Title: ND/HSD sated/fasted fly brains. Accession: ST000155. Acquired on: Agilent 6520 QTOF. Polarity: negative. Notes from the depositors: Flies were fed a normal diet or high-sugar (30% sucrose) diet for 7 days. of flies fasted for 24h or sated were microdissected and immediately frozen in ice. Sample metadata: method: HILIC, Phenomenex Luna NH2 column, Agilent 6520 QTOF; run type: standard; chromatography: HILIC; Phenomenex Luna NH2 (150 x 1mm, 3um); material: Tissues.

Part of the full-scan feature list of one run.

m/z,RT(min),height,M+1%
1042.047,4.42,7.8e2,-
287.912,4.42,7.2e2,-
168.961,4.42,6.5e2,-
499.146,4.42,6.0e2,-
161.028,4.42,5.7e2,-
263.050,4.44,5.5e2,-
388.812,4.44,5.1e2,-
339.326,4.47,1.2e3,-
286.101,4.47,5.2e2,-
248.044,4.49,9.7e2,-
386.818,4.49,5.6e2,-
855.980,4.49,5.2e2,-
958.965,4.50,9.1e2,-
1003.926,4.50,6.3e2,-
271.082,4.50,5.5e2,-
241.215,4.52,5.4e2,-
256.236,4.54,8.4e2,-
205.158,4.57,7.9e2,-
194.936,4.57,7.6e2,-
196.901,4.57,6.2e2,-
263.046,4.57,5.8e2,-
298.156,4.59,6.0e2,-
330.989,4.59,5.0e2,-
354.854,4.60,5.2e2,-
337.309,4.62,7.3e2,-
176.984,4.62,4.9e2,-
325.023,4.64,8.0e2,-
119.977,4.64,7.1e2,-
370.864,4.64,5.3e2,-
727.998,4.65,5.4e2,-
417.066,4.65,5.2e2,-
253.020,4.67,9.8e2,-
265.147,4.67,9.0e2,-
177.042,4.69,1.1e3,-
315.255,4.69,5.3e2,-
176.981,4.69,4.9e2,-
209.932,4.74,8.0e2,-
195.036,4.74,5.5e2,-
152.932,4.74,5.4e2,-
727.990,4.75,6.6e2,-
417.069,4.77,7.1e2,-
315.126,4.77,6.7e2,-
271.087,4.77,5.7e2,-
263.042,4.79,9.3e2,-
233.043,4.79,8.3e2,-
212.913,4.79,7.7e2,-
327.010,4.79,5.8e2,-
958.971,4.80,1.0e3,-
275.102,4.80,5.7e2,-
230.988,4.80,5.3e2,-
275.106,4.82,5.8e2,-
262.071,4.82,5.0e2,-
272.881,4.84,6.2e2,-
161.027,4.84,5.5e2,-
319.151,4.84,4.9e2,-
968.993,4.84,4.9e2,-
150.939,4.85,9.5e2,-
370.866,4.85,6.4e2,-
280.989,4.85,6.4e2,-
227.203,4.85,6.2e2,-
274.051,4.85,6.1e2,-
188.901,4.87,5.7e2,-
119.977,4.87,5.1e2,-
117.000,4.89,6.0e2,-
214.912,4.90,9.7e2,-
211.062,4.90,5.9e2,-
175.162,4.90,5.0e2,-
994.033,4.90,4.9e2,-
261.057,4.92,1.2e3,-
287.908,4.92,1.0e3,-
354.857,4.94,5.1e2,-
325.019,4.95,9.5e2,-
339.033,4.95,8.2e2,-
271.086,4.95,6.2e2,-
152.035,4.95,5.9e2,-
311.172,4.97,5.4e2,-
177.043,5.00,1.2e3,-
388.814,5.00,7.1e2,-
969.003,5.00,5.9e2,-
998.021,5.00,5.1e2,-
194.904,5.02,1.2e3,-
263.046,5.02,6.7e2,-
134.971,5.02,5.3e2,-
312.987,5.02,5.3e2,-
135.970,5.04,1.0e3,-
274.881,5.04,6.1e2,-
205.159,5.05,5.5e2,-
152.932,5.05,5.3e2,-
130.088,5.07,6.0e2,-
241.215,5.09,9.7e2,-
287.910,5.09,9.6e2,-
252.095,5.09,5.7e2,-
174.058,5.10,6.3e2,-
196.903,5.10,6.3e2,-
171.102,5.14,1.1e3,-
282.251,5.14,9.3e2,-
150.939,5.14,7.8e2,-
212.073,5.14,7.6e2,-
315.251,5.14,6.8e2,-
423.087,5.14,6.4e2,-
294.891,5.15,5.5e2,-
275.103,5.15,5.4e2,-
235.181,5.17,9.9e2,-
268.900,5.17,5.3e2,-
388.814,5.20,7.7e2,-
233.043,5.22,8.4e2,-
225.079,5.22,6.1e2,-
274.049,5.22,6.0e2,-
352.857,5.24,8.9e2,-
230.985,5.24,6.1e2,-
211.059,5.24,5.0e2,-
253.088,5.25,6.4e2,-
287.910,5.27,1.2e3,-
312.987,5.27,5.6e2,-
185.151,5.27,4.9e2,-
209.066,5.29,1.2e3,-
138.018,5.29,7.4e2,-
119.976,5.29,6.4e2,-
212.915,5.30,1.0e3,-
263.041,5.32,7.2e2,-
173.077,5.32,7.0e2,-
706.994,5.34,6.3e2,-
272.881,5.39,5.7e2,-
327.014,5.39,5.4e2,-
192.901,5.40,1.2e3,-
423.095,5.42,5.6e2,-
168.965,5.42,5.5e2,-
202.050,5.42,5.1e2,-
366.886,5.44,1.1e3,-
205.160,5.44,7.7e2,-
289.905,5.44,4.9e2,-
325.019,5.45,1.2e3,-
370.866,5.45,7.4e2,-
352.225,5.45,6.4e2,-
138.937,5.45,6.0e2,-
279.233,5.47,6.4e2,-
417.070,5.47,6.2e2,-
339.038,5.47,5.5e2,-
224.054,5.47,5.0e2,-
274.882,5.47,4.9e2,-
129.091,5.49,6.5e2,-
225.075,5.49,5.9e2,-
152.935,5.49,5.8e2,-
233.048,5.50,8.3e2,-
139.006,5.50,5.8e2,-
135.972,5.50,5.3e2,-
312.900,5.50,5.1e2,-
121.027,5.52,6.9e2,-
908.052,5.52,6.2e2,-
268.900,5.52,5.0e2,-
293.890,5.54,9.0e2,-
293.175,5.54,6.2e2,-
150.936,5.57,7.8e2,-
354.852,5.57,6.9e2,-
281.247,5.59,8.3e2,-
209.067,5.60,1.2e3,-
263.047,5.60,9.3e2,-
706.992,5.62,7.0e2,-
303.234,5.62,6.4e2,-
1062.014,5.62,5.2e2,-
177.043,5.64,1.1e3,-
235.179,5.64,8.7e2,-
297.246,5.64,6.5e2,-
141.016,5.65,1.0e3,-
94.981,5.67,7.2e2,-
130.089,5.69,5.5e2,-
388.813,5.70,5.6e2,-
161.027,5.70,5.2e2,-
312.904,5.70,5.1e2,-
168.963,5.72,5.5e2,-
186.975,5.74,9.8e2,-
370.871,5.74,8.7e2,-
233.042,5.74,8.0e2,-
121.027,5.75,6.6e2,-
214.912,5.77,9.4e2,-
286.104,5.77,5.8e2,-
423.087,5.77,5.6e2,-
250.145,5.77,5.2e2,-
139.009,5.79,5.8e2,-
327.010,5.79,4.9e2,-
386.814,5.79,4.8e2,-
214.909,5.80,7.5e2,-
196.902,5.80,6.5e2,-
386.819,5.84,5.5e2,-
212.917,5.84,5.4e2,-
293.178,5.84,5.1e2,-
297.245,5.89,8.8e2,-
258.919,5.90,9.7e2,-
323.190,5.90,6.5e2,-
180.990,5.90,4.9e2,-
233.047,5.92,1.0e3,-
138.021,5.92,5.3e2,-
958.972,5.94,1.1e3,-
176.980,5.94,6.7e2,-
294.887,5.94,5.9e2,-
998.015,5.94,5.5e2,-
130.991,5.94,5.2e2,-
1062.024,5.94,4.9e2,-
194.904,5.95,1.1e3,-
230.987,5.95,6.2e2,-
354.853,5.95,6.1e2,-
333.129,5.95,5.4e2,-
297.242,5.99,6.9e2,-
272.879,5.99,5.7e2,-
211.065,6.04,7.4e2,-
274.879,6.04,6.0e2,-
311.901,6.04,5.5e2,-
274.053,6.04,5.2e2,-
150.936,6.05,8.5e2,-
388.815,6.05,7.9e2,-
855.981,6.05,5.0e2,-
339.032,6.09,7.5e2,-
281.249,6.09,6.4e2,-
174.059,6.09,5.6e2,-
1062.020,6.09,5.1e2,-
110.975,6.10,7.0e2,-
312.904,6.10,6.3e2,-
327.015,6.10,5.6e2,-
212.910,6.12,6.0e2,-
315.247,6.14,5.8e2,-
161.025,6.14,5.6e2,-
253.024,6.15,8.9e2,-
209.934,6.15,7.7e2,-
417.069,6.15,6.1e2,-
447.131,6.15,5.9e2,-
129.091,6.17,8.2e2,-
354.855,6.17,6.9e2,-
245.044,6.19,1.0e3,-
138.018,6.19,4.9e2,-
271.086,6.20,6.7e2,-
250.143,6.20,5.2e2,-
1003.921,6.20,4.9e2,-
205.157,6.22,9.7e2,-
352.855,6.22,8.6e2,-
304.234,6.22,8.0e2,-
194.930,6.24,9.9e2,-
134.971,6.24,5.3e2,-
139.006,6.25,9.4e2,-
272.882,6.25,5.8e2,-
173.076,6.25,5.7e2,-
119.976,6.25,5.6e2,-
212.915,6.27,6.7e2,-
261.057,6.29,1.2e3,-
1042.042,6.29,9.8e2,-
605.999,6.29,7.0e2,-
969.001,6.29,6.5e2,-
339.036,6.29,6.3e2,-
116.999,6.29,6.3e2,-
807.991,6.30,1.0e3,-
233.042,6.30,8.9e2,-
447.137,6.30,7.8e2,-
275.105,6.30,5.9e2,-
211.060,6.30,5.5e2,-
312.900,6.30,5.3e2,-
315.249,6.30,5.2e2,-
341.024,6.30,5.1e2,-
196.906,6.30,5.1e2,-
253.020,6.32,1.0e3,-
214.913,6.32,1.0e3,-
194.939,6.32,8.3e2,-
286.101,6.32,5.2e2,-
214.188,6.32,5.0e2,-
289.910,6.32,4.9e2,-
287.908,6.34,8.0e2,-
312.988,6.34,6.7e2,-
248.044,6.34,6.0e2,-
150.940,6.35,7.2e2,-
274.879,6.37,6.4e2,-
386.819,6.37,6.3e2,-
174.056,6.37,5.3e2,-
175.162,6.37,5.1e2,-
339.032,6.39,7.1e2,-
417.076,6.39,6.8e2,-
330.987,6.39,5.5e2,-
141.016,6.40,1.2e3,-
186.973,6.40,1.1e3,-
727.994,6.40,1.0e3,-
263.048,6.40,9.1e2,-
152.931,6.40,5.6e2,-
253.216,6.40,5.5e2,-
137.936,6.40,5.0e2,-
150.937,6.42,9.7e2,-
194.937,6.42,8.8e2,-
212.910,6.42,6.9e2,-
161.029,6.42,4.9e2,-
312.903,6.44,6.4e2,-
192.070,6.44,5.8e2,-
366.885,6.45,8.7e2,-
110.975,6.45,8.3e2,-
380.975,6.45,5.7e2,-
176.980,6.45,5.0e2,-
881.024,6.47,5.8e2,-
272.880,6.47,5.6e2,-
447.133,6.52,5.5e2,-
339.030,6.54,5.7e2,-
274.883,6.54,5.5e2,-
311.904,6.55,6.2e2,-
211.064,6.55,5.5e2,-
908.046,6.55,5.4e2,-
269.211,6.55,4.9e2,-
209.933,6.57,8.2e2,-
214.910,6.57,8.1e2,-
138.936,6.57,5.6e2,-
284.264,6.59,6.2e2,-
274.054,6.59,4.8e2,-
258.921,6.60,1.1e3,-
253.220,6.60,4.9e2,-
135.972,6.62,1.2e3,-
121.029,6.62,1.0e3,-
233.045,6.62,9.6e2,-
253.024,6.62,8.2e2,-
196.907,6.62,6.4e2,-
152.934,6.62,5.6e2,-
354.855,6.62,5.5e2,-
315.253,6.62,5.4e2,-
287.907,6.64,8.2e2,-
230.992,6.64,6.0e2,-
289.908,6.64,5.9e2,-
294.888,6.64,4.9e2,-
253.019,6.65,1.1e3,-
112.985,6.65,9.6e2,-
194.904,6.67,1.2e3,-
137.936,6.67,7.1e2,-
174.059,6.67,5.6e2,-
265.145,6.67,5.5e2,-
180.988,6.67,5.0e2,-
130.992,6.67,4.9e2,-
196.903,6.69,6.6e2,-
1062.018,6.72,5.9e2,-
327.015,6.72,5.7e2,-
1031.982,6.74,1.2e3,-
794.006,6.74,1.2e3,-
807.986,6.74,1.1e3,-
969.000,6.74,8.9e2,-
998.017,6.74,7.1e2,-
119.136,6.74,6.9e2,-
855.980,6.74,6.3e2,-
1010.029,6.74,5.8e2,-
709.940,6.74,5.7e2,-
940.002,6.74,5.6e2,-
94.980,6.75,7.4e2,-
248.042,6.75,5.6e2,-
352.855,6.77,1.2e3,-
212.915,6.77,1.0e3,-
281.248,6.77,7.7e2,-
168.963,6.77,5.6e2,-
341.021,6.77,5.3e2,-
352.859,6.80,8.7e2,-
138.019,6.80,7.4e2,-
138.936,6.82,5.6e2,-
274.052,6.84,6.0e2,-
423.088,6.84,5.2e2,-
161.025,6.84,5.1e2,-
256.236,6.85,8.8e2,-
311.899,6.85,6.3e2,-
225.078,6.85,5.9e2,-
245.042,6.87,5.8e2,-
253.022,6.89,8.2e2,-
253.017,6.90,9.7e2,-
110.976,6.90,9.1e2,-
312.987,6.90,5.5e2,-
325.022,6.92,1.1e3,-
352.852,6.92,9.2e2,-
68.996,6.92,6.8e2,-
354.852,6.92,6.2e2,-
280.986,6.92,4.9e2,-
212.074,6.94,9.1e2,-
272.880,6.95,5.2e2,-
212.917,6.97,6.5e2,-
968.993,6.99,7.1e2,-
119.135,6.99,6.0e2,-
327.014,6.99,5.9e2,-
152.930,7.00,9.0e2,-
174.061,7.00,5.9e2,-
235.182,7.02,9.1e2,-
205.159,7.02,8.6e2,-
352.858,7.04,8.8e2,-
271.083,7.05,9.2e2,-
293.888,7.05,7.2e2,-
281.246,7.05,6.8e2,-
134.972,7.05,5.3e2,-
173.077,7.05,5.1e2,-
194.936,7.07,1.2e3,-
175.163,7.07,5.4e2,-
196.903,7.09,8.6e2,-
176.980,7.09,6.8e2,-
339.034,7.10,8.2e2,-
386.813,7.12,5.2e2,-
274.051,7.14,5.5e2,-
200.173,7.15,8.6e2,-
327.012,7.15,6.5e2,-
271.085,7.15,5.6e2,-
117.001,7.15,5.4e2,-
185.153,7.17,7.1e2,-
958.972,7.19,1.0e3,-
366.886,7.20,8.6e2,-
285.182,7.20,6.8e2,-
274.880,7.20,6.6e2,-
137.936,7.20,5.2e2,-
152.034,7.20,4.9e2,-
